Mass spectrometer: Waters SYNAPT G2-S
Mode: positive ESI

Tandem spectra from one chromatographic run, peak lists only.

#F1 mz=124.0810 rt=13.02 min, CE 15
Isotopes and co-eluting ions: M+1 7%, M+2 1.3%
111.0844[100]
109.0668[96]
124.0783[62]
111.0745[42]
67.0221[38]
70.0574[31]

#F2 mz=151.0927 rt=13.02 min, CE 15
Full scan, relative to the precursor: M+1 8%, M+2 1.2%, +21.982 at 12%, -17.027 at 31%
126.0983[100]
110.0633[75]
115.0252[37]
113.0911[35]
122.0633[33]
110.0812[32]
111.0730[32]
114.0964[28]
72.0730[25]
122.0875[20]

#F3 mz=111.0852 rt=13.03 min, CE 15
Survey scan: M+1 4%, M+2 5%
56.0741[100]
76.9247[66]
103.0379[49]
84.0980[46]
68.0406[43]
78.0396[40]
67.9167[38]
89.0991[38]
111.0861[37]
97.0835[35]
67.8843[34]
81.9313[32]
74.9072[29]
95.0326[29]
77.1012[28]
55.0308[26]
94.8831[26]
60.9961[24]
68.9959[23]
73.9303[23]
84.0038[23]

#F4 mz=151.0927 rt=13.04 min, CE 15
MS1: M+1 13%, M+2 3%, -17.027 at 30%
107.0663[100]
97.0684[89]
110.0657[84]
96.0718[76]
134.0656[59]
112.0789[49]
114.0976[49]
111.0724[45]
124.0824[43]
72.9309[41]

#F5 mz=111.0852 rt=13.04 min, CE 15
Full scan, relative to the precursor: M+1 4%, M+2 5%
70.0576[100]
98.9532[46]

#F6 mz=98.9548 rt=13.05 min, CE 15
52.4060[100]
56.0911[35]

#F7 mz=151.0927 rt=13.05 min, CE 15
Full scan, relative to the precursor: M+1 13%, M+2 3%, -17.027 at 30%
114.0963[100]
72.0746[56]
123.0827[49]
60.0490[46]
109.0727[36]
93.0373[28]
110.0662[28]
134.0663[28]
112.0810[27]
123.0872[25]
95.0531[23]
113.9588[23]
123.0723[23]

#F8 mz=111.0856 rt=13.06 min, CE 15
111.0880[100]
63.9439[78]
104.0505[61]
68.9014[53]
88.0853[47]
67.9180[39]
91.9078[39]
98.9897[39]
63.9203[36]
85.0680[33]
81.0743[31]
96.8998[31]
54.0176[30]
93.8853[29]

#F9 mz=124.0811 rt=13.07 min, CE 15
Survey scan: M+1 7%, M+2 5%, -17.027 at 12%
71.3577[100]
124.0830[71]
98.9553[71]

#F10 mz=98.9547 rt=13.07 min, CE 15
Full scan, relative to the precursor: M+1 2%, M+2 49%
98.0723[100]

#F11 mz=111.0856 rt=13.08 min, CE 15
111.0841[100]
100.9504[79]
98.9552[33]
70.0558[28]
68.9884[22]
111.0882[19]

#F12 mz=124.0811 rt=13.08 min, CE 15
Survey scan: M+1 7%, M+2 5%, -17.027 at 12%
72.0741[100]
124.0812[66]
122.4428[43]

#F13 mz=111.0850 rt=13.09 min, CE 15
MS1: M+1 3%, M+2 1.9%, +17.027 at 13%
74.9322[100]
100.9495[84]
106.0060[75]
57.0406[73]
79.9567[73]
69.9059[49]
100.0630[49]
93.9181[45]
60.9960[42]
74.9260[40]
52.8960[38]
87.9577[36]
51.0635[36]
83.8792[35]
105.8733[34]
56.9861[33]
59.0152[29]
72.0254[29]
75.9349[29]
52.0703[25]

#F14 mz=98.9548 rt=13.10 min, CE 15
87.0764[100]
73.4489[53]

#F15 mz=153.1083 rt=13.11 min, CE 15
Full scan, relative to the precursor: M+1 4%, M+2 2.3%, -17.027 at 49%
153.1044[100]
114.0998[98]
98.0640[84]
129.0479[78]
137.1005[78]
153.1104[78]
96.0626[65]
113.9546[57]
115.1010[49]
125.0998[38]
114.0943[34]

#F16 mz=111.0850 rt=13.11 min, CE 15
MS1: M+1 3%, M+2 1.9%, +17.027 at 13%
111.0877[100]
81.9325[53]
97.9436[25]

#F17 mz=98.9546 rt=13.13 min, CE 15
80.8881[100]
67.4688[62]
50.7344[59]
60.8439[57]
72.0472[40]

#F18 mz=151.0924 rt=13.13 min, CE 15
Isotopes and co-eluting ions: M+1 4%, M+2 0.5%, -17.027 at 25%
136.0820[100]
110.0635[56]
71.0544[48]
111.0751[46]
135.0868[45]
151.0940[45]
134.0301[37]
134.0629[37]
93.0623[27]
98.0529[27]
133.0692[27]
140.8568[27]
95.0516[25]
110.0794[25]
110.0738[24]
96.0475[21]
139.8594[21]

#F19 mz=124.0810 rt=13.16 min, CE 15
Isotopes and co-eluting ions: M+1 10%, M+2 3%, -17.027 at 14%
98.0659[100]
124.0831[100]
111.0469[67]
84.0479[58]
109.0669[47]

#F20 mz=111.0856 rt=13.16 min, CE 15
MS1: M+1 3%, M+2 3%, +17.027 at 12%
111.0826[100]
110.0622[85]
111.1991[39]

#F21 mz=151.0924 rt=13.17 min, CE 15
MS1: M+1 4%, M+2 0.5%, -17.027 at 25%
98.0637[100]
72.0759[97]
108.0524[81]
112.0768[76]
110.0751[73]
109.0681[64]
135.0885[59]
97.0575[57]
110.0701[57]
95.0579[43]

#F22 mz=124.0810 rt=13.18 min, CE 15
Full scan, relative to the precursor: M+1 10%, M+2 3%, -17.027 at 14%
107.0547[100]
72.0740[32]
81.0395[25]

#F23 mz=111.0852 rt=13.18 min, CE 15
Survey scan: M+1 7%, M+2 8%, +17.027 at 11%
111.0849[100]
96.8756[85]
91.9899[62]
97.0551[51]
52.9006[48]
70.0565[43]
100.9197[43]
100.9994[43]
92.0423[40]
93.0412[37]
61.0746[35]
68.0423[34]
101.0205[32]
109.0681[32]
87.9915[31]
74.9304[28]
84.0218[28]
103.0594[26]
80.9628[25]
70.9374[25]
101.9819[25]
54.9212[23]
64.9003[23]
74.9263[23]
52.9605[22]
70.9880[22]
98.9553[22]
105.1425[22]

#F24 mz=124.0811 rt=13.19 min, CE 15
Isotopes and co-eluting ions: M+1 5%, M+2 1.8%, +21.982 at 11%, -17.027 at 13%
79.2472[100]
94.0589[48]
88.4643[38]
90.2701[33]
98.0875[30]

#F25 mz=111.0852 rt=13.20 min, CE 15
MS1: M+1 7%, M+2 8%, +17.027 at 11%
93.0390[100]
111.0816[80]
98.9536[69]
82.0480[67]
111.0859[50]
98.0429[49]

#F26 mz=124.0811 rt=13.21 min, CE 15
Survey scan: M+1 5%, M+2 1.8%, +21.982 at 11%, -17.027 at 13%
83.0539[100]
124.0787[53]
97.0709[35]

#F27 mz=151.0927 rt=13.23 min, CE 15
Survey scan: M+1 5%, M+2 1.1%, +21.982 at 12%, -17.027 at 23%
98.0637[100]
99.0850[88]
110.0798[65]
67.0467[60]
111.0742[60]
96.0504[45]
110.0635[42]

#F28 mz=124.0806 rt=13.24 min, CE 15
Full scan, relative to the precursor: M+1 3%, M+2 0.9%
107.0550[100]
124.0827[70]
96.0482[64]
110.0664[64]
83.0530[55]
82.0588[45]

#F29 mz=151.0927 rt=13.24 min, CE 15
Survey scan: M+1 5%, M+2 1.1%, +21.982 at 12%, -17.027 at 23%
111.0727[100]
113.9556[47]
110.0651[41]
98.0658[31]
110.0614[24]
111.0672[21]
112.0835[18]
118.0405[18]
107.0519[13]
135.0256[13]
96.0472[12]

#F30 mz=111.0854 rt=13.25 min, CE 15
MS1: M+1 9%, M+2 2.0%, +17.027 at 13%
98.9554[100]
95.0542[69]
111.0842[66]
81.9303[44]

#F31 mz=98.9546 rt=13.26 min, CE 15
98.0117[100]

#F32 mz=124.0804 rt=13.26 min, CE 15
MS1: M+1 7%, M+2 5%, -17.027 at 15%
124.0812[100]
81.0376[58]
108.0569[57]
111.0838[48]
95.0546[38]
81.9294[30]

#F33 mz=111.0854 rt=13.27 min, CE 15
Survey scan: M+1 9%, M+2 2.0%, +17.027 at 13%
70.0571[100]
111.0846[38]
100.9515[35]

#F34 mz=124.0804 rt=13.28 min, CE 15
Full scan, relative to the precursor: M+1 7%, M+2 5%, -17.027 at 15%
110.0882[100]

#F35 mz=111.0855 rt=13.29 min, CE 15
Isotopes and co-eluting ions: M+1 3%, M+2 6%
111.0848[100]
72.0759[97]
96.0483[52]
98.9663[37]

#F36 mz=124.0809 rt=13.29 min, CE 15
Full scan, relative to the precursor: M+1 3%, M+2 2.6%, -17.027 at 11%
66.0273[100]
107.0546[33]
124.0836[33]
124.0775[31]

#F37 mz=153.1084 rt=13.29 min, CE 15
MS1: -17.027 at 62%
87.0866[100]
78.1336[31]
153.1117[29]

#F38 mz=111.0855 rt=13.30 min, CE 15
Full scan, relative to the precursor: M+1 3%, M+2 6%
97.9470[100]
86.9336[88]
95.0515[67]
111.0830[62]

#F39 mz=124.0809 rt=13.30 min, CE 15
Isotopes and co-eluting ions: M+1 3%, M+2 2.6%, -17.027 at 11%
80.0423[100]
109.0704[85]
124.0816[48]

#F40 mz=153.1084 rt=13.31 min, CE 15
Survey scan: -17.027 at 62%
95.0528[100]
113.1028[93]
113.9611[87]
112.0812[71]
69.0013[64]
151.0483[58]
136.0789[53]
98.0680[53]
111.0861[44]
153.1049[39]

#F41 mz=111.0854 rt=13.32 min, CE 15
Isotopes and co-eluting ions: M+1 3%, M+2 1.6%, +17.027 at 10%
111.0863[100]
106.8719[36]
102.9734[27]
94.0571[21]

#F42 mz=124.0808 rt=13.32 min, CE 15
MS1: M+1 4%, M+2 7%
111.0861[100]
110.0658[71]
111.2907[59]
96.0615[44]

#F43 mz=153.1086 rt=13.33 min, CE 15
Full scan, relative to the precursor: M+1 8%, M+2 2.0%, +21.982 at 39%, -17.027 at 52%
110.0657[100]
94.0601[68]
70.0565[41]
70.0455[38]
72.0732[36]
109.0692[31]
110.0542[30]
113.9588[27]
153.1079[25]
114.0964[22]
151.0457[21]
97.9265[19]

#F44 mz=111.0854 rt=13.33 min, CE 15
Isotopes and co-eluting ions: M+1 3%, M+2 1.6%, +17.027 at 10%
73.0403[100]
98.9536[96]
97.9458[73]
98.9569[72]
70.0577[68]
111.0853[68]

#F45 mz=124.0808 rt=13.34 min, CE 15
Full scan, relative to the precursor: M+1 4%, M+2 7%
111.0726[100]
124.0783[86]
124.0837[57]
111.0861[49]

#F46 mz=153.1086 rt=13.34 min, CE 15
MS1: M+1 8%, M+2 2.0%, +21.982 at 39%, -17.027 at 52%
153.1072[100]
83.0412[40]
94.0579[39]
139.1793[38]
150.0398[36]
99.0620[33]
136.0822[26]

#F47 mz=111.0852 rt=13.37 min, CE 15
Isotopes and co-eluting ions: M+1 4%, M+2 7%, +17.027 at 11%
111.0844[100]
111.0881[60]
60.0484[58]
69.0393[44]

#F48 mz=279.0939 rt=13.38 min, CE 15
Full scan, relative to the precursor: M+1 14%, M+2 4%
201.0443[100]
279.0946[67]
173.0479[16]
129.0654[9]
128.0580[9]
219.0965[9]
202.0504[8]
154.0722[7]
183.0351[5]
94.9973[5]
77.0327[4]
171.0299[4]
156.8678[4]
202.0464[4]
173.0401[4]
227.1042[4]
97.9720[4]
96.0013[3]
150.9868[3]
240.0541[3]
222.1022[3]
238.2592[3]
219.9252[3]

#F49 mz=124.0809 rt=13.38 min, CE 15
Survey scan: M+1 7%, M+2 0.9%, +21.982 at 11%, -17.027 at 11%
124.0814[100]
95.0549[20]
97.0674[14]

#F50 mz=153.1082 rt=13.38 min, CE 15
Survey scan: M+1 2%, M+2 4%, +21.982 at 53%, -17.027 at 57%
153.1087[100]
123.0512[88]
129.0615[75]
127.1013[55]
114.0942[43]
108.0485[38]
126.0958[35]
111.9645[33]
129.0655[15]

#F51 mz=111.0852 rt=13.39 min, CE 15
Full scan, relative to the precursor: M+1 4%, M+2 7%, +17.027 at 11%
84.0492[100]
96.0497[43]
